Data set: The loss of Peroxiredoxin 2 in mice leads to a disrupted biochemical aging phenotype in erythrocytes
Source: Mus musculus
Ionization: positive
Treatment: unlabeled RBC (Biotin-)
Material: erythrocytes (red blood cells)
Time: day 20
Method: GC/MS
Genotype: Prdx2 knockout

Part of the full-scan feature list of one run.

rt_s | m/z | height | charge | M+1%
470 | 58.1 | 7.6e4 | - | -
470 | 168.1 | 9.7e4 | - | -
471 | 170.4 | 1.2e5 | - | -
472 | 209.1 | 8.9e4 | - | -
472 | 299.1 | 7.7e4 | 1 | 16
472 | 170.0 | 1.5e5 | - | -
472 | 100.8 | 6.7e4 | - | -
473 | 133.1 | 2.5e5 | 1 | 17
473 | 189.2 | 1.6e5 | - | -
473 | 245.2 | 1.4e5 | - | -
473 | 221.2 | 1.1e5 | - | -
473 | 217.1 | 6.6e4 | 1 | 18
473 | 72.1 | 2.9e5 | - | -
473 | 55.0 | 1.8e5 | - | -
473 | 191.2 | 1.3e5 | - | -
473 | 175.1 | 1.1e5 | - | -
473 | 117.0 | 1.1e5 | - | -
473 | 145.8 | 9.4e4 | - | -
473 | 192.1 | 8.9e4 | - | -
473 | 131.2 | 7.5e4 | - | -
473 | 101.2 | 7.2e4 | - | -
473 | 190.2 | 1.5e5 | - | -
474 | 174.1 | 6.4e4 | - | -
474 | 206.5 | 1.6e5 | - | -
474 | 86.0 | 7.3e4 | - | -
475 | 146.6 | 1.7e5 | - | -
475 | 72.1 | 8.4e4 | - | -
477 | 58.1 | 6.7e4 | - | -
478 | 69.1 | 1.0e5 | - | -
478 | 66.1 | 6.4e4 | - | -
478 | 96.2 | 6.4e4 | - | -
479 | 117.0 | 7.0e4 | - | -
479 | 206.3 | 9.6e4 | - | -
480 | 95.9 | 8.0e4 | - | -
480 | 146.7 | 1.7e5 | - | -
480 | 131.1 | 7.7e4 | - | -
480 | 115.1 | 6.7e4 | - | -
481 | 193.2 | 7.0e4 | - | -
483 | 146.4 | 6.9e4 | - | -
483 | 188.5 | 6.7e4 | - | -
483 | 96.2 | 8.1e4 | - | -
484 | 132.0 | 8.0e4 | - | -
484 | 298.2 | 7.4e4 | - | -
484 | 116.8 | 7.1e4 | - | -
484 | 206.7 | 2.9e5 | - | -
484 | 269.6 | 2.3e5 | - | -
484 | 208.2 | 2.0e5 | - | -
484 | 76.1 | 1.9e5 | - | -
484 | 146.2 | 1.5e5 | - | -
484 | 192.4 | 1.5e5 | - | -
484 | 149.1 | 1.3e5 | - | -
484 | 78.1 | 1.2e5 | - | -
484 | 103.1 | 1.1e5 | - | -
484 | 59.0 | 1.1e5 | - | -
484 | 104.1 | 1.1e5 | - | -
484 | 122.0 | 8.6e4 | - | -
484 | 178.2 | 7.8e4 | - | -
484 | 124.1 | 7.4e4 | - | -
484 | 179.2 | 7.2e4 | - | -
484 | 298.5 | 6.5e4 | - | -
485 | 180.2 | 1.9e5 | 1 | 16
485 | 271.3 | 1.8e5 | 1 | 30
485 | 102.9 | 1.7e5 | - | -
485 | 58.1 | 9.9e4 | - | -
485 | 71.3 | 9.5e4 | - | -
485 | 117.2 | 8.3e4 | - | -
485 | 70.2 | 6.9e4 | - | -
485 | 153.0 | 6.6e4 | - | -
485 | 191.2 | 1.1e5 | - | -
485 | 57.1 | 7.4e4 | - | -
485 | 281.2 | 1.2e5 | - | -
487 | 215.6 | 6.7e4 | - | -
487 | 117.0 | 3.0e5 | - | -
487 | 216.2 | 2.9e5 | - | -
487 | 149.1 | 2.7e5 | - | -
487 | 306.0 | 2.4e5 | 1 | 34
487 | 130.1 | 1.9e5 | - | -
487 | 217.2 | 1.9e5 | - | -
487 | 131.0 | 1.8e5 | - | -
487 | 191.2 | 1.3e5 | - | -
487 | 145.8 | 1.3e5 | - | -
487 | 292.1 | 1.3e5 | 1 | 25
487 | 69.1 | 1.1e5 | - | -
487 | 99.3 | 1.1e5 | - | -
487 | 115.1 | 9.5e4 | - | -
487 | 229.0 | 8.7e4 | - | -
487 | 334.2 | 8.4e4 | - | -
487 | 118.0 | 8.0e4 | - | -
487 | 190.4 | 7.3e4 | - | -
487 | 133.1 | 3.2e5 | 1 | 18
487 | 148.1 | 2.9e5 | - | -
487 | 231.4 | 2.6e5 | - | -
487 | 59.1 | 2.0e5 | - | -
487 | 70.1 | 2.0e5 | - | -
487 | 132.2 | 1.9e5 | - | -
487 | 189.1 | 1.8e5 | - | -
487 | 221.2 | 1.7e5 | 1 | 6
487 | 71.1 | 1.4e5 | - | -
487 | 306.3 | 1.2e5 | - | -
487 | 174.2 | 8.9e4 | - | -
487 | 57.1 | 8.6e4 | - | -
487 | 102.9 | 8.4e4 | - | -
487 | 116.3 | 8.2e4 | - | -
487 | 142.1 | 7.7e4 | - | -
487 | 118.8 | 7.5e4 | - | -
487 | 114.1 | 7.4e4 | - | -
488 | 128.1 | 7.7e4 | - | -
488 | 163.2 | 7.6e4 | - | -
488 | 176.2 | 1.2e5 | - | -
489 | 121.4 | 1.5e5 | - | -
489 | 146.1 | 1.9e5 | - | -
489 | 66.0 | 1.4e5 | - | -
489 | 149.1 | 1.3e5 | - | -
489 | 214.3 | 1.1e5 | - | -
489 | 228.2 | 8.5e4 | - | -
489 | 129.1 | 7.7e4 | - | -
489 | 111.9 | 7.1e4 | - | -
489 | 229.4 | 1.9e5 | - | -
489 | 59.1 | 1.7e5 | - | -
489 | 58.1 | 1.6e5 | - | -
489 | 55.1 | 1.2e5 | - | -
489 | 86.0 | 7.9e4 | - | -
489 | 114.1 | 1.0e5 | - | -
489 | 84.0 | 8.5e4 | - | -
489 | 93.4 | 7.5e4 | - | -
490 | 170.1 | 8.1e4 | - | -
490 | 96.2 | 8.3e4 | - | -
490 | 140.1 | 1.6e5 | - | -
490 | 209.2 | 8.1e4 | - | -
492 | 146.5 | 8.3e4 | - | -
492 | 145.7 | 7.7e4 | - | -
493 | 206.6 | 2.2e5 | - | -
493 | 281.3 | 1.3e5 | 1 | 21
493 | 314.2 | 1.2e5 | - | -
494 | 84.2 | 1.0e5 | - | -
495 | 72.3 | 6.9e4 | - | -
496 | 149.1 | 7.7e4 | - | -
497 | 76.2 | 1.1e5 | - | -
497 | 221.2 | 1.0e5 | 1 | 22
498 | 206.7 | 2.1e5 | - | -
498 | 146.2 | 8.0e4 | - | -
498 | 206.1 | 7.0e4 | - | -
498 | 263.3 | 1.5e5 | - | -
498 | 72.1 | 6.7e4 | - | -
498 | 95.9 | 7.1e4 | - | -
499 | 281.1 | 9.5e4 | - | -
499 | 131.0 | 6.9e4 | - | -
500 | 191.2 | 8.4e4 | - | -
501 | 281.0 | 1.1e5 | 1 | 32
502 | 96.1 | 8.2e4 | - | -
502 | 77.0 | 1.8e5 | - | -
502 | 191.0 | 6.4e4 | - | -
503 | 314.1 | 1.5e5 | - | -
503 | 72.1 | 1.1e5 | - | -
503 | 100.1 | 1.4e5 | - | -
503 | 171.1 | 1.0e5 | - | -
503 | 143.2 | 1.5e5 | - | -
503 | 114.3 | 1.4e5 | - | -
503 | 103.0 | 9.1e4 | - | -
503 | 142.5 | 7.2e4 | - | -
504 | 206.2 | 1.1e5 | - | -
504 | 96.0 | 7.4e4 | - | -
505 | 149.2 | 6.9e4 | - | -
505 | 133.1 | 6.7e4 | - | -
506 | 69.1 | 7.9e4 | - | -
507 | 74.2 | 8.4e4 | - | -
507 | 206.7 | 1.5e5 | - | -
508 | 149.3 | 7.0e4 | - | -
509 | 260.2 | 1.4e5 | 1 | 16
509 | 55.2 | 6.9e4 | - | -
511 | 116.0 | 1.1e5 | - | -
511 | 193.1 | 7.6e4 | - | -
511 | 299.2 | 1.7e5 | - | -
511 | 300.1 | 8.1e4 | 1 | 33
511 | 115.0 | 7.0e4 | - | -
511 | 298.9 | 1.3e5 | - | -
511 | 115.3 | 7.6e4 | - | -
511 | 100.1 | 7.6e4 | - | -
512 | 146.3 | 8.0e4 | - | -
512 | 191.1 | 8.0e4 | - | -
512 | 281.1 | 1.2e5 | 1 | 30
512 | 96.1 | 6.8e4 | - | -
512 | 206.2 | 6.8e4 | - | -
512 | 267.0 | 6.6e4 | - | -
513 | 77.3 | 1.2e5 | - | -
513 | 209.2 | 1.1e5 | - | -
513 | 149.1 | 9.7e4 | 1 | 17
514 | 58.2 | 1.9e5 | - | -
514 | 84.1 | 1.2e5 | - | -
516 | 281.1 | 7.9e4 | - | -
516 | 206.6 | 1.6e5 | - | -
517 | 191.0 | 8.7e4 | - | -
517 | 146.2 | 7.2e4 | - | -
518 | 133.2 | 9.7e4 | - | -
519 | 59.1 | 7.6e4 | - | -
520 | 72.2 | 1.4e5 | - | -
520 | 299.2 | 2.3e5 | 1 | 18
520 | 74.0 | 1.2e5 | - | -
520 | 217.3 | 7.8e4 | - | -
520 | 369.1 | 1.9e5 | 1 | 24
